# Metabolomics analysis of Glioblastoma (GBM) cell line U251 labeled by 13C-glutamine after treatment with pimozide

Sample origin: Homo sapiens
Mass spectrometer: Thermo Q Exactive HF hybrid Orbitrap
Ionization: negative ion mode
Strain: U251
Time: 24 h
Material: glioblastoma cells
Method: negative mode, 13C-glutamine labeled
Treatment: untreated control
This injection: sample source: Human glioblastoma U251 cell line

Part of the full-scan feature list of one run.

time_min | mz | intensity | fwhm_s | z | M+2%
1.53 | 118.014 | 1.2e6 | 3 | - | -
1.53 | 205.015 | 1.0e6 | 2 | - | -
1.53 | 252.974 | 6.5e5 | 3 | - | -
1.53 | 346.976 | 3.7e5 | 2 | - | -
1.53 | 661.991 | 2.7e5 | 2 | - | -
1.53 | 683.973 | 2.5e5 | 1 | - | -
1.53 | 254.941 | 2.5e5 | 3 | - | -
1.53 | 195.980 | 2.2e5 | 2 | - | -
1.53 | 138.028 | 2.0e5 | 2 | - | -
1.53 | 271.049 | 1.9e5 | 2 | - | -
1.53 | 280.942 | 1.7e5 | 2 | - | -
1.53 | 545.970 | 1.6e5 | 1 | - | -
1.53 | 297.044 | 1.6e6 | 2 | - | -
1.53 | 201.001 | 1.4e6 | 2 | 1 | -
1.53 | 196.983 | 1.3e6 | 3 | - | -
1.53 | 92.034 | 9.3e5 | 3 | - | -
1.53 | 292.027 | 8.0e5 | 2 | - | -
1.53 | 315.013 | 6.4e5 | 2 | - | -
1.53 | 296.041 | 5.6e5 | 2 | - | -
1.53 | 350.989 | 4.7e5 | 2 | - | -
1.53 | 336.994 | 4.1e5 | 2 | - | -
1.53 | 310.999 | 4.1e5 | 2 | - | -
1.53 | 72.993 | 3.4e5 | 3 | - | -
1.53 | 279.034 | 3.3e5 | 2 | - | -
1.53 | 309.004 | 2.4e5 | 1 | - | -
1.53 | 449.033 | 2.3e5 | 1 | - | -
1.53 | 75.000 | 2.2e5 | 2 | - | -
1.53 | 319.026 | 2.1e5 | 1 | - | -
1.53 | 355.002 | 1.9e5 | 1 | - | -
1.53 | 666.005 | 1.8e5 | 1 | - | -
1.54 | 89.024 | 1.0e6 | 4 | 1 | 8
1.54 | 226.997 | 5.5e5 | 2 | - | -
1.54 | 256.987 | 4.7e5 | 3 | - | -
1.54 | 601.924 | 4.5e5 | 7 | - | -
1.54 | 69.009 | 2.9e5 | 20 | - | -
1.54 | 274.954 | 2.2e5 | 2 | - | -
1.54 | 412.989 | 1.8e5 | 1 | - | -
1.54 | 453.047 | 1.7e5 | 1 | - | -
1.54 | 304.991 | 1.7e5 | 1 | - | -
1.54 | 222.983 | 8.9e5 | 2 | 1 | -
